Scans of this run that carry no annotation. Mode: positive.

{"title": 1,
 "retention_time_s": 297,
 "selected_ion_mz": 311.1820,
 "peak_list": {"311.1833": 100, "289.0317": 8, "270.9202": 7, "261.0750": 9, "260.1981": 7, "246.9779": 8, "241.1877": 9, "232.1029": 9, "224.9435": 7, "212.0540": 8, "208.1988": 7, "197.9847": 8, "188.0676": 6, "169.1262": 10, "143.0002": 8, "130.9989": 8, "129.1027": 8, "97.0939": 7}}

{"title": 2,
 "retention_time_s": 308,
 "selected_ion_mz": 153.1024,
 "peak_list": {"153.1031": 100, "137.0801": 13, "135.0958": 17, "123.0894": 16, "115.9985": 13, "109.0865": 12, "97.0249": 8, "82.0650": 10, "81.0341": 11}}

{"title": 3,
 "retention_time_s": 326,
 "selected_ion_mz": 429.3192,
 "peak_list": {"429.3177": 100, "393.1743": 5, "374.0013": 4, "373.7496": 4, "340.8780": 6, "324.0858": 5, "321.0003": 5, "318.1616": 4, "311.3098": 6, "295.1609": 5, "269.0377": 5, "251.0619": 5, "208.9457": 10, "198.9916": 4, "162.1376": 5, "158.9068": 4, "133.0630": 4, "116.0759": 6}}

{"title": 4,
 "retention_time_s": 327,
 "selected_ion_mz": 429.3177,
 "peak_list": {"429.3181": 100, "394.9854": 12, "373.6651": 9, "353.9568": 14, "324.1805": 10, "311.2906": 14, "249.0809": 9, "225.9106": 11, "221.1013": 11, "216.1541": 10, "197.9854": 9, "192.9780": 12, "171.0819": 9, "169.0121": 12, "156.9991": 9, "138.0659": 10, "130.8785": 8, "97.0978": 10}}

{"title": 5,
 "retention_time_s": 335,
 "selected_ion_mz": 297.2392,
 "peak_list": {"275.1555": 77, "270.1541": 71, "250.9407": 74, "214.8718": 35, "196.1147": 77, "193.1231": 48, "150.1122": 100, "84.0515": 58}}

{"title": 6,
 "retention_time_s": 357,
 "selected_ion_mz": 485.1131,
 "peak_list": {"485.1127": 100, "482.4000": 3, "373.1047": 3, "339.0389": 3, "336.9813": 3, "307.0731": 4, "300.0628": 3, "284.0504": 4, "281.0481": 3, "276.9258": 7, "242.0281": 4, "239.1107": 5, "227.0368": 7, "224.0601": 6, "197.1310": 3, "167.0860": 3, "130.0913": 4, "110.0745": 3}}

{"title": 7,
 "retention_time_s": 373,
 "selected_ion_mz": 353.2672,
 "peak_list": {"353.2715": 100, "349.3065": 7, "331.3089": 21, "323.1067": 9, "320.0947": 11, "311.0614": 11, "307.0709": 7, "263.0883": 7, "226.9621": 7, "211.1392": 9, "195.0946": 8, "192.9280": 7, "177.1358": 11, "154.1443": 8, "131.0116": 11, "80.9454": 7, "79.0220": 12, "75.0206": 19}}

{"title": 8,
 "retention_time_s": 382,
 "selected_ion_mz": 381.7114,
 "peak_list": {"381.7066": 31, "373.1983": 19, "340.0472": 16, "317.1089": 15, "291.1754": 15, "280.1516": 19, "258.0710": 16, "240.1362": 21, "230.1178": 21, "215.1417": 43, "206.2543": 18, "181.0965": 50, "179.1787": 16, "137.0770": 20, "136.0739": 100, "129.1051": 26, "119.0474": 20, "82.9427": 15}}

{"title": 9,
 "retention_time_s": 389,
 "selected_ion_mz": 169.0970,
 "peak_list": {"169.1003": 100, "167.0803": 10, "141.1094": 7, "137.1086": 7, "127.0313": 11, "124.0843": 8, "113.1072": 12, "85.0487": 9}}

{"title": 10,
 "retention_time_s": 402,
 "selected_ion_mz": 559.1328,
 "peak_list": {"559.1307": 100, "494.1586": 3, "373.1004": 11, "372.0997": 3, "357.0620": 4, "356.0767": 4, "322.9126": 3, "301.0595": 8, "297.0849": 3, "283.0558": 3, "265.0117": 3, "228.0416": 4, "225.0469": 7, "224.0590": 3, "223.0622": 7, "199.1618": 3, "149.0442": 5, "118.0880": 3}}

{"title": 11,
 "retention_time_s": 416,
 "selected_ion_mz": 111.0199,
 "peak_list": {"111.0201": 4, "109.0179": 10, "107.0130": 11, "106.9495": 2, "106.0139": 66, "102.9582": 3, "101.0102": 2, "100.0251": 4, "100.0097": 6, "98.0051": 16, "97.0621": 4, "97.0092": 100, "89.9494": 3, "89.0019": 6, "88.0028": 42, "83.9962": 9, "78.9974": 7}}

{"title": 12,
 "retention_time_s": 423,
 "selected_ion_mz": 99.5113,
 "peak_list": {"99.5121": 12, "98.0105": 18, "97.5140": 13, "97.1785": 16, "97.0079": 100, "96.5107": 16, "88.0001": 20}}

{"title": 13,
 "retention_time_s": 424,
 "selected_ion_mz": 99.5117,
 "peak_list": {"98.0051": 12, "97.0085": 100, "91.0067": 10, "88.9991": 10, "88.0021": 18, "78.9986": 12}}

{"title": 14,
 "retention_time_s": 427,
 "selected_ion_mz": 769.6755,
 "peak_list": {"769.6732": 100, "281.1048": 6, "247.0120": 5, "231.0171": 5, "230.0032": 7, "229.0000": 16, "214.9867": 20, "213.0095": 28, "210.9930": 5, "199.9897": 7, "198.9956": 13, "197.0112": 24, "196.9747": 7, "194.9920": 14, "180.9948": 5, "180.9783": 8, "164.9826": 4, "153.0013": 6}}

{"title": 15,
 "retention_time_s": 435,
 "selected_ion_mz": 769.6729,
 "peak_list": {"769.6735": 100, "248.0155": 8, "247.0108": 14, "232.9989": 10, "231.0069": 8, "228.9994": 54, "215.0045": 10, "214.9877": 12, "213.0052": 43, "199.9892": 11, "198.9909": 18, "198.0119": 9, "197.0111": 59, "195.9981": 12, "194.9959": 48, "182.9977": 10, "180.9810": 14, "179.0020": 23}}

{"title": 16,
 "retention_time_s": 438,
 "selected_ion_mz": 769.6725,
 "peak_list": {"769.6736": 100, "232.9979": 5, "230.9953": 5, "229.9924": 5, "229.0001": 13, "215.9864": 8, "215.0092": 5, "214.9855": 14, "214.0031": 5, "213.0052": 21, "210.9889": 9, "198.9917": 19, "197.0135": 23, "196.9729": 9, "194.9955": 22, "180.9815": 13, "178.9976": 14, "164.9835": 9}}

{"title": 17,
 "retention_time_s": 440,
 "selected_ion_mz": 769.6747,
 "peak_list": {"769.6731": 100, "247.0106": 13, "230.9942": 6, "230.0053": 10, "229.0018": 30, "217.0010": 6, "214.9870": 16, "214.0061": 8, "213.0040": 23, "210.9899": 13, "198.9909": 20, "198.0145": 7, "197.0092": 18, "194.9944": 17, "180.9794": 11, "180.0007": 6, "179.0011": 7, "164.9860": 7}}

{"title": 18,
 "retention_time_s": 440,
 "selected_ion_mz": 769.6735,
 "peak_list": {"769.6742": 100, "247.0109": 5, "231.0165": 5, "230.0013": 8, "229.0019": 23, "215.9877": 5, "214.9837": 9, "214.0052": 4, "213.0048": 22, "199.9869": 4, "198.9907": 9, "197.0104": 18, "194.9924": 15, "182.9902": 6, "180.9774": 10, "180.0005": 4, "178.9972": 7, "164.9858": 7}}

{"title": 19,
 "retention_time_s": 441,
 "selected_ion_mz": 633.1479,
 "peak_list": {"633.1487": 100, "447.1150": 4, "431.0863": 3, "373.0941": 10, "371.1044": 5, "359.0620": 2, "357.0706": 9, "356.0749": 5, "355.0734": 6, "301.0667": 3, "300.0622": 6, "299.0607": 4, "297.0810": 2, "285.0087": 2, "227.0417": 4, "225.0405": 10, "223.0635": 5, "167.0569": 3}}

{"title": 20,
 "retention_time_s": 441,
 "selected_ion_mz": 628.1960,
 "peak_list": {"446.1174": 12, "445.1205": 22, "429.0896": 14, "372.1047": 23, "371.1017": 100, "359.0248": 19, "356.0730": 36, "355.0711": 65, "301.0581": 14, "300.0652": 24, "299.0633": 32, "297.0827": 20, "285.0067": 34, "281.0474": 15, "225.0416": 44, "223.0625": 47, "169.0356": 13, "167.0602": 16}}

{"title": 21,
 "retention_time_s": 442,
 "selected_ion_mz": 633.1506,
 "peak_list": {"633.1494": 100, "432.0854": 2, "431.0905": 4, "374.0992": 4, "373.1033": 6, "372.1015": 5, "371.0971": 4, "358.0666": 4, "357.0724": 6, "355.0782": 3, "301.0675": 3, "300.0656": 4, "299.0750": 3, "287.0092": 3, "268.9989": 2, "227.0381": 3, "225.0421": 6, "223.0674": 9}}

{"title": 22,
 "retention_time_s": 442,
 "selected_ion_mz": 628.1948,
 "peak_list": {"445.1276": 21, "429.0877": 23, "373.0956": 29, "372.1004": 31, "371.1010": 83, "359.0263": 23, "357.0681": 26, "356.0693": 45, "355.0711": 75, "299.0597": 85, "285.0070": 49, "283.0322": 22, "267.0111": 28, "225.0408": 100, "223.0635": 44, "167.0536": 22, "149.0482": 18, "82.9441": 22}}

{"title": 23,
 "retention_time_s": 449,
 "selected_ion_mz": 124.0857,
 "peak_list": {"124.0845": 100, "121.0299": 8, "113.9498": 6, "105.0321": 5}}

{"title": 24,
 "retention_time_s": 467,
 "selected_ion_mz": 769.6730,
 "peak_list": {"769.6746": 100, "248.0117": 8, "247.0128": 13, "229.0012": 32, "217.0007": 12, "214.9864": 18, "214.0073": 7, "213.0065": 43, "211.9864": 7, "210.9905": 16, "198.9905": 20, "198.0109": 11, "197.0109": 45, "196.9747": 16, "195.9929": 8, "194.9954": 41, "180.9799": 8, "179.0003": 25}}

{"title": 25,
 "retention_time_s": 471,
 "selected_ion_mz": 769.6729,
 "peak_list": {"769.6757": 100, "247.0132": 10, "229.9998": 3, "229.0005": 16, "214.9858": 12, "214.0083": 3, "213.0059": 18, "210.9915": 6, "199.9930": 4, "198.9927": 12, "198.0116": 5, "197.0093": 22, "196.9755": 5, "195.9966": 3, "194.9948": 13, "180.9777": 9, "179.0012": 10, "164.9847": 5}}

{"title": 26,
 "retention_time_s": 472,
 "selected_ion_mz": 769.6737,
 "peak_list": {"769.6755": 100, "247.0125": 8, "232.9975": 7, "229.0007": 26, "216.9983": 5, "214.9868": 10, "214.0078": 4, "213.0061": 27, "210.9911": 9, "198.9915": 10, "198.0099": 6, "197.0113": 21, "196.9763": 12, "194.9967": 17, "180.9819": 7, "180.0024": 4, "178.9998": 16, "164.9841": 7}}

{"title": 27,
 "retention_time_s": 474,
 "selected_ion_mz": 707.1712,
 "peak_list": {"707.1682": 100, "448.1155": 5, "447.1144": 7, "446.1262": 4, "432.0869": 4, "431.0882": 5, "430.0903": 4, "373.0970": 8, "372.1028": 7, "371.0946": 9, "357.0744": 7, "356.0714": 7, "301.0620": 4, "299.0657": 6, "285.0093": 5, "225.0437": 7, "224.0665": 5, "167.0568": 5}}

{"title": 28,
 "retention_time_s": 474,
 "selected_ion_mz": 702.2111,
 "peak_list": {"445.1216": 20, "430.0901": 20, "429.0909": 51, "373.0991": 20, "372.1006": 30, "371.1007": 100, "359.0288": 32, "356.0679": 26, "355.0713": 71, "300.0653": 24, "299.0632": 59, "297.0807": 32, "285.0110": 58, "283.0313": 22, "226.0411": 19, "225.0429": 89, "223.0608": 42, "209.0125": 21}}

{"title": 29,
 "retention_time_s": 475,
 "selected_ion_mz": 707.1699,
 "peak_list": {"707.1685": 100, "447.1188": 6, "445.1213": 4, "431.0847": 4, "430.0905": 4, "373.1003": 6, "372.1020": 5, "371.1027": 8, "357.0659": 7, "355.0726": 7, "301.0636": 5, "300.0618": 6, "299.0820": 3, "297.0819": 4, "285.0082": 3, "225.0456": 7, "224.0632": 3, "223.0640": 10}}

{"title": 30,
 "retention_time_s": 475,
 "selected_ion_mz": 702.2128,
 "peak_list": {"446.1264": 15, "445.1157": 31, "430.0911": 15, "429.0919": 36, "373.1020": 20, "372.1003": 29, "371.1030": 92, "359.0301": 19, "356.0721": 17, "355.0706": 37, "300.0594": 20, "299.0639": 54, "297.0856": 31, "285.0095": 55, "266.9972": 21, "226.0440": 26, "225.0429": 100, "223.0638": 35}}

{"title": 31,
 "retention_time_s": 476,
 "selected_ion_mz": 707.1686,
 "peak_list": {"707.1685": 100, "431.0929": 5, "375.0935": 5, "373.0978": 13, "372.1026": 6, "371.1039": 4, "357.0710": 5, "356.0729": 5, "355.0668": 6, "300.0652": 6, "299.0860": 4, "299.0641": 5, "298.0825": 3, "297.0893": 4, "285.0176": 8, "225.0636": 4, "223.0603": 4, "207.0310": 4}}

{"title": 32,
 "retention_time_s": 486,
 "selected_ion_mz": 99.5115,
 "peak_list": {"98.0037": 22, "97.0090": 100, "96.0085": 19, "79.4849": 11}}

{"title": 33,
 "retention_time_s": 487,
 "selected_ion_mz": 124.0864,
 "peak_list": {"124.0844": 100, "107.0603": 8, "106.0722": 13, "95.0585": 7, "83.0592": 6}}

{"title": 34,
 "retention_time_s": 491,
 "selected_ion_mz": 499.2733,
 "peak_list": {"499.2748": 100, "497.3506": 5, "496.8293": 4, "482.8102": 4, "476.4021": 4, "429.7591": 4, "425.2886": 4, "414.2071": 3, "348.7173": 5, "343.9264": 4, "314.1446": 4, "268.1250": 4, "211.1455": 6, "195.1104": 3, "175.1329": 6, "167.0316": 4, "153.0033": 4, "137.0003": 4}}

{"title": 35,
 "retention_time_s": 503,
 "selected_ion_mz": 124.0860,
 "peak_list": {"124.0863": 100, "83.0589": 4}}

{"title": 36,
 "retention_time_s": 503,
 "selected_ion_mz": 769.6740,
 "peak_list": {"769.6733": 100, "247.0103": 6, "232.9969": 4, "229.9991": 3, "229.0017": 15, "216.9989": 4, "214.9861": 8, "214.0066": 3, "213.0059": 18, "210.9910": 8, "198.9908": 11, "197.0110": 17, "196.9752": 6, "194.9959": 13, "180.9796": 8, "180.0013": 3, "179.0026": 7, "164.9851": 4}}

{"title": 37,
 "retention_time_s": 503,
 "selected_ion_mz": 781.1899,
 "peak_list": {"781.1890": 100, "373.0990": 14, "372.1033": 24, "371.1035": 33, "360.0271": 10, "359.0282": 13, "357.0670": 11, "356.0718": 12, "355.0677": 14, "301.0634": 11, "300.0604": 24, "299.0631": 27, "285.0105": 12, "282.0504": 13, "226.0395": 11, "225.0419": 21, "224.0632": 10, "223.0655": 22}}

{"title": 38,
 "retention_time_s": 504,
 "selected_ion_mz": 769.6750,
 "peak_list": {"769.6749": 100, "247.0106": 6, "230.9853": 3, "230.0030": 4, "229.0017": 25, "214.9862": 13, "214.0064": 4, "213.0062": 26, "210.9905": 6, "198.9911": 10, "198.0113": 4, "197.0115": 23, "196.9764": 7, "194.9958": 15, "182.9944": 3, "180.9814": 6, "179.0000": 14, "164.9862": 7}}

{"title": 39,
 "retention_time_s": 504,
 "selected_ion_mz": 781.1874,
 "peak_list": {"781.1871": 100, "447.1126": 13, "373.0984": 25, "372.1029": 20, "371.1013": 25, "361.0281": 15, "357.0714": 13, "356.0708": 14, "355.0713": 23, "301.0584": 14, "300.0665": 14, "299.0644": 26, "287.0032": 16, "285.0109": 13, "266.9978": 12, "226.0433": 14, "225.0438": 31, "223.0612": 15}}

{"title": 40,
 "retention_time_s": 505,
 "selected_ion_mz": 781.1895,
 "peak_list": {"781.1863": 100, "447.1191": 14, "446.1198": 9, "445.1198": 9, "373.1011": 16, "372.0982": 11, "371.1012": 11, "360.0287": 9, "356.0724": 23, "355.0714": 11, "301.0623": 10, "300.0589": 12, "299.0658": 21, "298.0817": 11, "297.0795": 9, "285.0041": 14, "226.0364": 8, "225.0377": 14}}

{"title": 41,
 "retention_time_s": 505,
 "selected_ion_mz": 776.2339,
 "peak_list": {"773.6771": 84, "772.6844": 100, "445.1270": 37, "429.0893": 37, "372.1029": 48, "371.1031": 84, "355.0723": 59, "300.0630": 39, "299.0651": 70, "285.0102": 35, "231.0009": 37, "225.0371": 31, "223.0611": 60, "216.9803": 37, "215.0051": 31, "212.9878": 30, "200.9937": 30, "200.0060": 35}}

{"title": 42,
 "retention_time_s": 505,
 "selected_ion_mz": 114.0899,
 "peak_list": {"114.0900": 100, "108.9603": 11, "99.0039": 12, "79.0523": 10}}

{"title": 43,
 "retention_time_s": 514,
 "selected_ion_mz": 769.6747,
 "peak_list": {"769.6745": 100, "247.0130": 9, "232.9948": 6, "230.0016": 8, "229.0014": 26, "214.9858": 15, "214.0078": 5, "213.0064": 30, "210.9915": 11, "198.9908": 15, "198.0114": 5, "197.0114": 23, "196.9771": 9, "195.9960": 5, "194.9955": 24, "180.9797": 10, "178.9999": 19, "164.9846": 9}}

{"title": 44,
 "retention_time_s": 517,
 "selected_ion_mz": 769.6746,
 "peak_list": {"769.6760": 100, "247.0128": 10, "232.9977": 7, "231.0154": 6, "230.0003": 6, "229.0018": 32, "214.9861": 20, "214.0061": 6, "213.0070": 35, "210.9915": 10, "198.9903": 22, "198.0112": 6, "197.0115": 36, "196.9751": 10, "194.9955": 28, "180.9798": 14, "179.0002": 20, "164.9846": 7}}

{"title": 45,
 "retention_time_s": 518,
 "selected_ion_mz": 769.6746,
 "peak_list": {"769.6733": 100, "247.0112": 6, "232.9977": 6, "230.0013": 5, "229.0011": 21, "214.9852": 12, "214.0068": 6, "213.0067": 29, "210.9919": 9, "198.9910": 13, "198.0117": 4, "197.0105": 25, "196.9785": 6, "194.9957": 19, "182.9958": 4, "180.9800": 12, "178.9999": 15, "164.9855": 7}}

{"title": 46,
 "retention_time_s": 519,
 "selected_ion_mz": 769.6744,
 "peak_list": {"769.6752": 100, "247.0110": 12, "232.9969": 10, "230.0013": 7, "229.0018": 32, "214.9862": 19, "214.0071": 8, "213.0061": 39, "210.9912": 13, "198.9908": 23, "198.0117": 6, "197.0114": 34, "196.9745": 11, "194.9960": 30, "182.9967": 7, "180.9801": 14, "179.0004": 19, "164.9856": 8}}

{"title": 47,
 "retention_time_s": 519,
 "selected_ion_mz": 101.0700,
 "peak_list": {"101.0695": 100, "98.0124": 12}}

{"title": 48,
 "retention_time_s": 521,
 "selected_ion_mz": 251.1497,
 "peak_list": {"251.1526": 100, "234.1203": 7, "211.1378": 8, "184.0813": 10, "166.0282": 5, "156.0704": 7, "151.1526": 10, "149.0704": 10, "123.1116": 10, "121.0349": 10, "110.0690": 21, "95.0830": 8, "82.9437": 12, "81.0442": 14}}

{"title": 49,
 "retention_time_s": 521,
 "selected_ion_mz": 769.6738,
 "peak_list": {"769.6735": 100, "247.0130": 11, "230.0017": 5, "229.0010": 30, "217.0042": 4, "215.9854": 4, "214.9861": 17, "214.0061": 6, "213.0067": 27, "210.9907": 12, "198.9921": 19, "198.0124": 6, "197.0114": 32, "196.9756": 8, "194.9951": 21, "180.9792": 14, "179.0009": 17, "164.9860": 6}}

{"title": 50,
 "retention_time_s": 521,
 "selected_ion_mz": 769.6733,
 "peak_list": {"769.6737": 100, "247.0108": 7, "232.9970": 4, "230.0019": 6, "229.0009": 25, "217.0010": 5, "214.9867": 14, "214.0071": 4, "213.0062": 27, "210.9904": 10, "198.9897": 16, "198.0120": 5, "197.0107": 26, "196.9760": 10, "194.9955": 20, "180.9807": 10, "179.0007": 15, "164.9845": 9}}

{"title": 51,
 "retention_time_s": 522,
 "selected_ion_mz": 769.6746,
 "peak_list": {"769.6747": 100, "247.0131": 11, "232.9972": 8, "230.0027": 7, "229.0018": 39, "214.9866": 23, "214.0080": 6, "213.0065": 45, "210.9913": 13, "198.9909": 31, "198.0120": 8, "197.0116": 43, "196.9751": 15, "194.9957": 30, "182.9945": 5, "180.9807": 15, "179.0005": 22, "164.9844": 10}}

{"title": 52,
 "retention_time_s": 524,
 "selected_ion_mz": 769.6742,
 "peak_list": {"769.6752": 100, "247.0107": 13, "232.9956": 7, "230.0016": 8, "229.0018": 32, "217.0028": 5, "214.9866": 18, "214.0058": 5, "213.0061": 30, "210.9907": 11, "198.9909": 21, "198.0114": 6, "197.0114": 33, "196.9749": 8, "194.9955": 23, "180.9807": 12, "179.0007": 21, "164.9855": 9}}

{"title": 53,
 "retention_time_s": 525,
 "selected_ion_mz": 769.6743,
 "peak_list": {"769.6738": 100, "247.0114": 11, "232.9963": 5, "230.0004": 5, "229.0011": 25, "214.9865": 16, "214.0051": 6, "213.0062": 32, "210.9895": 9, "198.9910": 18, "198.0101": 5, "197.0114": 32, "196.9772": 10, "194.9953": 22, "182.9932": 6, "180.9801": 13, "179.0015": 15, "164.9854": 10}}

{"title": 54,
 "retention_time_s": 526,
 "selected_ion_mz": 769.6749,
 "peak_list": {"769.6747": 100, "247.0110": 10, "232.9963": 5, "230.0019": 6, "229.0019": 28, "214.9868": 16, "214.0060": 5, "213.0064": 26, "210.9917": 11, "198.9902": 20, "198.0121": 5, "197.0112": 33, "196.9764": 9, "194.9959": 23, "182.9944": 5, "180.9803": 12, "179.0009": 20, "164.9843": 7}}

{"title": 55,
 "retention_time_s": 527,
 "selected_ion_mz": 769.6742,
 "peak_list": {"769.6733": 100, "247.0107": 12, "232.9965": 6, "229.9999": 6, "229.0009": 30, "214.9862": 23, "214.0059": 8, "213.0060": 41, "210.9908": 13, "198.9916": 19, "198.0118": 7, "197.0111": 33, "196.9783": 9, "194.9961": 31, "182.9949": 7, "180.9796": 16, "179.0001": 19, "164.9856": 8}}

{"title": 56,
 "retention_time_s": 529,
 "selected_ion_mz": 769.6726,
 "peak_list": {"769.6735": 100, "247.0111": 6, "232.9941": 4, "229.0015": 20, "217.0008": 5, "214.9857": 13, "214.0077": 4, "213.0063": 24, "210.9911": 7, "198.9904": 13, "198.0126": 5, "197.0110": 23, "196.9747": 7, "194.9945": 16, "182.9951": 4, "180.9796": 9, "179.0002": 12, "164.9851": 5}}

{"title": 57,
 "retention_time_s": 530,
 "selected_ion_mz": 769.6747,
 "peak_list": {"769.6749": 100, "247.0112": 9, "232.9971": 5, "229.0021": 29, "214.9858": 19, "214.0069": 6, "213.0060": 35, "210.9914": 12, "198.9911": 20, "198.0126": 8, "197.0113": 37, "196.9760": 11, "195.9958": 5, "194.9963": 21, "182.9957": 5, "180.9798": 13, "179.0009": 17, "164.9845": 10}}

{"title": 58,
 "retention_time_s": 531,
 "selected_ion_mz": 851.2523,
 "peak_list": {"808.0004": 13, "447.1145": 13, "446.1187": 21, "445.1207": 51, "429.0903": 23, "373.0990": 29, "372.1004": 34, "371.1030": 100, "359.0259": 14, "356.0676": 13, "355.0697": 67, "300.0611": 12, "299.0611": 48, "297.0806": 18, "285.0096": 26, "281.0513": 14, "225.0414": 28, "223.0645": 35}}

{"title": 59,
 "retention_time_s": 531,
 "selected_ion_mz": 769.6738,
 "peak_list": {"769.6739": 100, "247.0108": 7, "232.9953": 4, "230.0005": 4, "229.0013": 23, "214.9853": 13, "214.0056": 4, "213.0057": 27, "210.9906": 8, "198.9911": 14, "198.0114": 4, "197.0107": 23, "196.9755": 7, "194.9954": 16, "182.9945": 4, "180.9802": 9, "179.0004": 13, "164.9855": 8}}

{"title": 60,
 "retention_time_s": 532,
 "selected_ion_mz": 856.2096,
 "peak_list": {"856.2071": 100, "447.1196": 24, "431.0959": 9, "373.0965": 23, "371.0988": 28, "357.0622": 12, "356.0632": 10, "355.0655": 18, "301.0600": 18, "299.0576": 24, "298.0875": 11, "286.0073": 8, "285.0036": 11, "268.9992": 10, "267.0040": 9, "227.0213": 9, "225.0543": 16, "223.0639": 10}}

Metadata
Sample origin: Escherichia coli
Acquired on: maXis 4G
Sample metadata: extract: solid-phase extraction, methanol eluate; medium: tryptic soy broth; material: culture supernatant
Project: AMG Bloom Attack
